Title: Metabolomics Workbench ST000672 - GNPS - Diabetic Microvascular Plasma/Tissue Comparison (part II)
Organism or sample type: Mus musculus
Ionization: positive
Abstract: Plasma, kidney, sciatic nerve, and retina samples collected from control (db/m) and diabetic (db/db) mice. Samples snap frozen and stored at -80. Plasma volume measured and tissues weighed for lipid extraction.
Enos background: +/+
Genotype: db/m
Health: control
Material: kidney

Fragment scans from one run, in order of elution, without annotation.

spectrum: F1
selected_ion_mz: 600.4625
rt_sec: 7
mzs: [600.467, 583.468, 583.424, 432.807, 415.255, 370.794, 355.064, 327.192, 221.135, 177.114, 133.086, 100.111]
intensities: [100, 2, 6, 2, 25, 1, 2, 2, 3, 4, 5, 1]

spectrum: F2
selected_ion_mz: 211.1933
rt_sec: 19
mzs: [211.192, 194.082, 193.134, 193.120, 193.096, 193.061, 165.105, 165.067, 165.049, 163.003, 153.052, 151.113, 151.084, 151.032, 149.061, 149.023, 147.120, 147.012, 144.996, 133.100, 119.090, 117.001, 91.055, 88.114, 76.041]
intensities: [18, 41, 6, 3, 7, 3, 8, 5, 24, 4, 4, 7, 12, 9, 6, 4, 4, 25, 23, 4, 4, 4, 27, 100, 10]

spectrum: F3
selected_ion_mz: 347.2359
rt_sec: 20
mzs: [347.235, 329.140, 287.099, 260.129, 88.113]
intensities: [90, 5, 3, 8, 100]

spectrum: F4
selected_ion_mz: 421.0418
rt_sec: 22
mzs: [403.198, 403.189, 361.185, 361.167, 339.165, 339.148, 339.130, 339.038, 338.974, 333.139, 307.146, 271.105, 268.997, 268.990, 257.111, 257.084, 257.038, 256.976, 186.998, 175.033]
intensities: [7, 5, 4, 5, 11, 10, 22, 100, 9, 5, 4, 3, 5, 3, 10, 5, 51, 4, 5, 95]

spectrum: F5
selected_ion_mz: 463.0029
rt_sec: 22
mzs: [462.999, 445.170, 403.082, 402.927, 381.183, 381.120, 381.087, 380.995, 380.909, 299.122, 299.082, 299.002, 298.178, 269.005, 268.996, 255.135, 251.127, 238.999, 237.101, 217.080, 216.991, 186.994, 164.925, 135.002]
intensities: [77, 7, 5, 8, 17, 23, 28, 78, 8, 100, 12, 98, 3, 3, 4, 19, 3, 4, 3, 26, 88, 6, 4, 22]

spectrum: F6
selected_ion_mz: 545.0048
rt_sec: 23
mzs: [545.010, 485.140, 485.017, 463.197, 463.126, 463.012, 462.986, 403.028, 381.169, 381.125, 381.088, 380.998, 380.919, 345.129, 329.151, 313.166, 301.108, 299.122, 299.088, 299.001, 269.000, 259.154, 255.131, 238.997, 217.082, 216.989, 186.994, 135.005]
intensities: [100, 4, 4, 5, 38, 27, 5, 3, 4, 14, 15, 80, 6, 4, 7, 4, 4, 42, 8, 86, 11, 3, 7, 5, 19, 64, 8, 25]

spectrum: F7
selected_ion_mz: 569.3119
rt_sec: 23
mzs: [569.307, 552.245, 509.157, 509.072, 491.098, 487.127, 487.048, 433.030, 382.946, 345.145, 343.114, 341.139, 329.154, 325.124, 323.132, 322.898, 307.148, 307.095, 300.940, 299.121, 284.966, 281.072, 269.003, 265.102, 263.121, 241.046, 202.968, 186.996]
intensities: [100, 4, 6, 6, 3, 6, 4, 6, 3, 8, 4, 4, 4, 3, 3, 3, 4, 5, 5, 4, 7, 4, 7, 4, 4, 4, 4, 4]

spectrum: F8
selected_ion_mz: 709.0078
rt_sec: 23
mzs: [649.235, 649.055, 648.940, 627.138, 627.112, 627.086, 627.034, 627.005, 626.972, 566.948, 545.118, 545.051, 545.009, 515.001, 463.157, 463.125, 463.071, 463.002, 403.173, 402.910, 381.121, 380.998, 299.119, 299.089, 298.999, 284.980, 268.992, 216.990]
intensities: [19, 9, 15, 23, 16, 13, 26, 33, 8, 10, 11, 12, 81, 15, 13, 23, 9, 25, 7, 9, 18, 100, 21, 12, 89, 10, 11, 25]

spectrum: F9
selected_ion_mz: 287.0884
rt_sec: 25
mzs: [287.089, 270.185, 270.163, 270.135, 269.181, 255.119, 252.169, 242.960, 227.122, 213.050, 205.080, 205.044, 204.991, 204.968, 201.080, 164.923, 163.108, 156.138, 144.926, 139.068, 137.093, 128.112, 125.060, 123.080, 122.964, 120.969, 88.110, 78.957]
intensities: [100, 1, 1, 1, 3, 3, 1, 6, 2, 5, 4, 1, 1, 5, 2, 1, 1, 2, 2, 1, 1, 1, 1, 1, 4, 1, 1, 4]

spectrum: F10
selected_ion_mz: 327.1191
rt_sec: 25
mzs: [327.121, 310.220, 309.210, 291.209, 267.111, 263.165, 253.142, 253.100, 253.074, 251.111, 251.002, 245.114, 245.079, 239.137, 237.079, 215.033, 213.053, 197.076, 197.058, 195.094, 193.081, 181.084, 174.990, 137.057, 123.051, 123.041, 121.062, 98.984]
intensities: [100, 2, 1, 2, 1, 1, 1, 2, 1, 1, 2, 1, 1, 1, 1, 1, 1, 4, 2, 1, 1, 1, 2, 4, 1, 1, 1, 3]

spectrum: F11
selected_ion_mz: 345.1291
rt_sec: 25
mzs: [345.127, 328.097, 328.074, 328.013, 327.209, 327.164, 310.220, 285.119, 271.094, 263.122, 262.981, 213.056, 181.018, 180.978, 180.898, 174.038, 104.993, 59.064]
intensities: [100, 2, 5, 2, 3, 2, 2, 2, 6, 5, 41, 1, 1, 2, 2, 4, 9, 1]

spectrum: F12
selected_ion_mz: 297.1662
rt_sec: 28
mzs: [297.164, 280.152, 280.019, 279.198, 279.159, 279.131, 261.217, 260.013, 239.158, 239.122, 237.157, 237.136, 237.117, 196.098, 183.077, 183.059, 181.083, 169.082, 167.066, 167.016, 163.151, 161.128, 155.089, 149.024, 138.096, 123.083, 121.100, 59.063]
intensities: [100, 2, 3, 4, 4, 5, 2, 11, 4, 4, 3, 4, 4, 5, 2, 3, 8, 4, 2, 4, 3, 2, 2, 3, 3, 2, 5, 4]

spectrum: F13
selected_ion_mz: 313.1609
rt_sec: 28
mzs: [313.158, 296.211, 295.223, 295.191, 295.145, 277.213, 271.142, 253.136, 253.053, 211.097, 209.108, 205.085, 197.114, 197.067, 197.050, 183.059, 181.077, 179.105, 171.104, 165.133, 149.022, 141.088, 139.078, 137.096, 137.053, 123.041, 91.055, 59.063]
intensities: [100, 4, 4, 12, 3, 4, 3, 3, 2, 2, 2, 7, 2, 3, 4, 3, 5, 2, 2, 2, 32, 4, 2, 3, 3, 2, 20, 5]

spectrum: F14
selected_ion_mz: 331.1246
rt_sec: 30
mzs: [314.229, 314.197, 314.150, 299.133, 296.224, 296.186, 295.215, 278.229, 278.208, 271.119, 271.101, 253.122, 252.999, 252.788, 236.211, 178.094, 175.144, 150.028, 149.022, 135.122, 123.083, 105.008, 104.993, 98.985, 95.088, 91.051, 88.110, 59.064]
intensities: [27, 66, 31, 13, 100, 9, 17, 17, 46, 10, 65, 12, 28, 12, 15, 23, 10, 21, 18, 12, 14, 15, 62, 34, 11, 19, 7, 10]

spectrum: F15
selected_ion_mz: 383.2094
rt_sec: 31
mzs: [383.214, 366.170, 366.116, 365.225, 347.268, 330.255, 323.186, 323.137, 323.103, 323.083, 322.990, 309.172, 309.165, 282.066, 265.160, 265.087, 253.133, 219.098, 172.975, 165.090, 142.075, 137.056, 123.080, 121.066, 59.062]
intensities: [100, 1, 1, 9, 1, 1, 1, 1, 4, 1, 2, 2, 1, 1, 1, 1, 2, 2, 1, 1, 1, 2, 1, 1, 1]

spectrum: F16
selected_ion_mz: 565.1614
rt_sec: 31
mzs: [565.159, 445.052, 296.072, 295.141, 270.096]
intensities: [100, 1, 32, 1, 11]

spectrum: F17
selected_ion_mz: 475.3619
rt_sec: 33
mzs: [475.362, 376.258, 302.185, 100.113]
intensities: [100, 63, 2, 6]

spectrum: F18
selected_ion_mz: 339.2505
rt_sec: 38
mzs: [339.248, 322.207, 322.176, 321.248, 304.226, 279.240, 279.187, 279.143, 279.090, 279.029, 278.992, 278.941, 256.963, 256.158, 256.127, 240.136, 238.114, 237.009, 223.151, 219.054, 219.023, 165.090, 158.997, 121.100, 119.082, 107.084, 98.977, 88.114]
intensities: [100, 3, 35, 10, 3, 4, 5, 2, 9, 5, 3, 4, 14, 2, 3, 2, 2, 3, 4, 3, 12, 3, 18, 2, 2, 2, 13, 3]

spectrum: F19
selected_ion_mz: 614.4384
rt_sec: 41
mzs: [614.433, 597.304, 596.230, 554.337, 554.202, 337.271, 200.238, 184.073]
intensities: [12, 7, 4, 4, 4, 7, 100, 5]

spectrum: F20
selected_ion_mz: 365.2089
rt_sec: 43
mzs: [365.206, 348.258, 347.274, 347.234, 319.224, 315.203, 307.277, 305.204, 305.169, 244.979, 235.148, 221.140, 217.014, 206.138, 172.120, 156.961, 155.088, 127.083, 100.112, 88.110]
intensities: [100, 1, 3, 1, 3, 2, 4, 8, 1, 2, 1, 3, 5, 1, 3, 5, 1, 2, 2, 1]

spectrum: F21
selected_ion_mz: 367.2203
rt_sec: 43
mzs: [349.269, 349.216, 349.141, 325.224, 307.207, 307.153, 307.033, 307.008, 280.098, 273.180, 266.152, 263.022, 263.002, 238.150, 205.090, 175.147, 154.090, 89.125, 88.116, 88.109, 83.083]
intensities: [37, 100, 4, 8, 12, 41, 16, 19, 13, 15, 7, 11, 14, 14, 13, 9, 6, 4, 13, 8, 4]

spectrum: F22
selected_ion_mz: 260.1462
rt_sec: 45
mzs: [260.145, 219.057, 200.062, 200.023, 174.036, 159.032, 158.996, 140.002, 98.977, 54.989]
intensities: [78, 6, 14, 5, 29, 32, 21, 30, 100, 4]

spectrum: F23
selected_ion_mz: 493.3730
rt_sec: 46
mzs: [493.370, 476.304, 476.277, 476.167, 451.173, 451.156, 449.262, 433.149, 433.126, 395.092, 392.244, 387.195, 364.165, 363.177, 351.113, 339.034, 331.130, 308.196, 268.085, 184.079, 102.129, 101.115, 60.083, 59.066]
intensities: [100, 5, 2, 2, 4, 6, 1, 4, 1, 2, 1, 2, 2, 2, 1, 2, 7, 3, 7, 1, 27, 1, 1, 2]

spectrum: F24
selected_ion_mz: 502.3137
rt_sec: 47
mzs: [184.077, 100.113, 88.113, 59.070]
intensities: [13, 36, 100, 11]

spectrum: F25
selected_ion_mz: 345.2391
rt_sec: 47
mzs: [345.240, 328.246, 328.144, 328.084, 328.034, 328.001, 327.245, 327.225, 285.194, 285.132, 285.068, 284.977, 262.974, 241.071, 229.149, 225.142, 225.010, 183.111, 183.004, 181.016, 181.010, 173.135, 165.008, 157.101, 153.064, 131.086, 104.992, 88.117]
intensities: [100, 14, 4, 54, 4, 13, 7, 9, 5, 5, 9, 7, 7, 5, 5, 5, 40, 4, 9, 8, 5, 5, 4, 12, 4, 6, 4, 5]

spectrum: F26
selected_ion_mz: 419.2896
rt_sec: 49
mzs: [419.291, 401.230, 401.166, 384.257, 359.191, 341.176, 299.150, 239.127, 216.950, 149.019, 100.115, 89.118, 88.109, 59.064]
intensities: [100, 21, 6, 6, 31, 14, 5, 26, 6, 4, 12, 3, 11, 21]

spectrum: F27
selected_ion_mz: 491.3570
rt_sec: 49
mzs: [491.359, 392.286, 392.254, 374.240, 329.194, 308.193, 184.077, 100.113, 88.121, 59.063]
intensities: [75, 6, 100, 48, 11, 23, 8, 15, 6, 3]

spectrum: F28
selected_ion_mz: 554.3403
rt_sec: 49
mzs: [554.339, 536.314, 501.336, 474.337, 466.217, 385.281, 385.253, 269.084, 268.079, 184.073, 124.998]
intensities: [100, 1, 1, 2, 2, 2, 1, 11, 9, 26, 2]

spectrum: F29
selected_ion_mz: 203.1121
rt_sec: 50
mzs: [161.047, 143.056, 143.020, 119.017, 111.008, 101.009, 82.999]
intensities: [5, 78, 23, 4, 11, 80, 100]

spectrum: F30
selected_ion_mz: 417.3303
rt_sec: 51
mzs: [417.336, 375.236, 357.209, 357.173, 357.152, 320.285, 297.175, 297.156, 297.137, 297.124, 253.203, 239.137, 237.118, 228.922, 190.945, 190.101, 188.120, 89.119, 88.111, 59.064]
intensities: [100, 20, 22, 22, 24, 69, 33, 9, 9, 9, 12, 8, 20, 12, 7, 11, 14, 7, 19, 55]

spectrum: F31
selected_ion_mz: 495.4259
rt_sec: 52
mzs: [495.426, 477.267, 437.378, 337.236, 239.065, 184.067, 133.086, 102.129, 88.111, 59.064]
intensities: [100, 7, 24, 2, 3, 10, 1, 2, 2, 10]

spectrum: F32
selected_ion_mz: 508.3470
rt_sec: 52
mzs: [508.345, 491.334, 282.027, 184.075, 102.126, 88.114]
intensities: [100, 7, 2, 11, 2, 38]

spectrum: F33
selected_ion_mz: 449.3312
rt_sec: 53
mzs: [449.331, 394.055, 290.240, 271.202, 177.090, 101.075, 59.075, 59.061]
intensities: [100, 4, 6, 7, 3, 1, 2, 5]

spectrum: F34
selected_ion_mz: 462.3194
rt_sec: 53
mzs: [462.314, 445.224, 445.154, 444.289, 429.099, 429.080, 363.308, 341.017, 257.005, 197.085, 184.066, 182.053, 88.109, 59.061]
intensities: [100, 8, 4, 8, 12, 30, 15, 25, 12, 8, 8, 8, 8, 2]

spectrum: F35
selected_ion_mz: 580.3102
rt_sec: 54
mzs: [580.308, 562.277, 520.158, 385.280, 385.264, 270.073, 184.082, 184.069, 162.956, 88.120, 88.107]
intensities: [100, 28, 3, 32, 57, 7, 12, 58, 2, 6, 3]

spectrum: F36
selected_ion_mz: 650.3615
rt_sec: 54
mzs: [650.362, 632.338, 632.284, 570.454, 563.414, 553.442, 519.313, 509.373, 509.337, 465.310, 313.284, 184.072]
intensities: [100, 2, 1, 4, 3, 3, 1, 1, 10, 1, 2, 16]

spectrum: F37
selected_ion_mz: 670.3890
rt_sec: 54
mzs: [670.381, 652.375, 612.344, 496.341, 478.324, 184.072, 124.999]
intensities: [100, 26, 1, 6, 1, 22, 1]

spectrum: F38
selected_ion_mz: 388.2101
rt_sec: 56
mzs: [388.215, 371.314, 371.229, 371.209, 371.201, 371.179, 370.206, 353.305, 353.263, 343.151, 335.297, 330.281, 315.138, 259.191, 241.177, 197.997, 175.013, 173.117, 163.149, 163.079, 163.070, 161.134, 147.065, 146.105, 133.101, 129.052, 100.118, 88.114]
intensities: [100, 15, 4, 4, 4, 4, 2, 9, 8, 6, 16, 4, 2, 7, 3, 2, 3, 2, 5, 4, 4, 1, 2, 1, 2, 5, 2, 4]

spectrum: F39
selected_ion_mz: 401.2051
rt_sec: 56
mzs: [401.210, 384.284, 341.085, 296.960, 240.139, 236.930, 88.113, 59.063]
intensities: [100, 5, 2, 10, 6, 4, 8, 61]

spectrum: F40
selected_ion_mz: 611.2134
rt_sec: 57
mzs: [611.208, 594.305, 473.343, 470.328, 356.075, 185.076, 184.069, 59.065]
intensities: [100, 2, 15, 3, 3, 3, 5, 7]

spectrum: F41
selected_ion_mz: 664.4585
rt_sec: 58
mzs: [664.459, 662.366, 662.312, 647.432, 647.344, 646.350, 604.237, 535.305, 523.329, 366.141, 321.243, 313.272, 277.213, 233.187, 184.072, 177.112, 165.094, 147.082, 133.086, 89.063]
intensities: [100, 1, 1, 14, 1, 1, 1, 2, 1, 1, 1, 1, 4, 2, 5, 1, 1, 1, 2, 1]

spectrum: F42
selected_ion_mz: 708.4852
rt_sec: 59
mzs: [708.484, 706.193, 691.462, 690.395, 690.343, 673.336, 648.316, 648.294, 648.265, 647.438, 579.330, 366.141, 365.128, 321.237, 277.219, 233.189, 209.120, 184.073, 177.111, 133.086, 89.062]
intensities: [100, 1, 12, 5, 1, 1, 2, 1, 1, 1, 1, 1, 1, 1, 4, 1, 1, 7, 2, 2, 1]

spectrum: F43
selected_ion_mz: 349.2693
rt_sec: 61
mzs: [349.268, 332.007, 331.970, 331.942, 314.935, 303.241, 296.911, 291.226, 289.146, 286.902, 286.184, 266.222, 265.134, 248.138, 190.138, 179.142, 123.079, 98.986, 59.061]
intensities: [100, 7, 5, 7, 18, 5, 14, 5, 5, 2, 11, 1, 1, 3, 4, 7, 4, 2, 1]

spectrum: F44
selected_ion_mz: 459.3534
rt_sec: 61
mzs: [459.351, 398.972, 338.990, 338.958, 321.213, 184.071, 88.116, 59.067]
intensities: [100, 4, 2, 4, 6, 11, 11, 2]

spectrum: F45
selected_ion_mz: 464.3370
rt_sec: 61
mzs: [447.103, 381.215, 343.014, 313.993, 185.074, 171.133, 102.133, 100.114, 88.114, 88.110, 73.048]
intensities: [18, 100, 47, 60, 58, 33, 9, 51, 32, 16, 29]

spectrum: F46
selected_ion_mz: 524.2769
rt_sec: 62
mzs: [524.271, 437.378, 383.255, 339.289, 91.052, 88.113]
intensities: [100, 9, 85, 9, 4, 5]

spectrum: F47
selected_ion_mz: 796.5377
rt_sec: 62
mzs: [796.536, 779.548, 779.536, 779.508, 778.438, 778.408, 778.382, 760.378, 738.419, 737.354, 734.458, 720.410, 667.391, 613.321, 535.294, 323.185, 304.296, 277.215, 244.259, 233.189, 221.138, 185.075, 184.074, 175.096, 133.083, 89.061]
intensities: [100, 2, 2, 7, 1, 2, 1, 1, 1, 3, 1, 1, 1, 1, 1, 1, 1, 2, 3, 1, 1, 1, 4, 1, 1, 1]

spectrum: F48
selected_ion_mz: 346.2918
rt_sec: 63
mzs: [346.295, 329.253, 329.210, 329.094, 329.003, 311.257, 293.201, 252.992, 250.998, 226.013, 225.023, 191.174, 176.988, 174.990, 135.115, 127.077, 99.001, 98.985, 87.045, 83.087, 59.071]
intensities: [100, 13, 5, 3, 59, 4, 2, 12, 10, 5, 2, 4, 18, 17, 3, 2, 6, 41, 7, 2, 4]

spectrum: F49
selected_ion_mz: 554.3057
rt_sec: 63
mzs: [554.304, 510.354, 413.286, 362.230, 313.272, 269.081, 268.080, 239.248, 184.073, 175.059, 142.027]
intensities: [100, 5, 62, 3, 11, 37, 33, 2, 7, 3, 4]

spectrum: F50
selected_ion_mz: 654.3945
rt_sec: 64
mzs: [654.390, 636.355, 596.351, 596.320, 594.300, 592.232, 555.155, 339.294, 184.098, 184.073, 125.001]
intensities: [100, 1, 12, 2, 1, 1, 3, 1, 1, 18, 1]

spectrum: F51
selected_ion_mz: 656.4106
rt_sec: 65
mzs: [656.405, 654.300, 638.398, 638.330, 569.353, 569.335, 482.356, 184.073, 166.063, 124.999]
intensities: [100, 2, 18, 1, 1, 2, 10, 22, 1, 2]
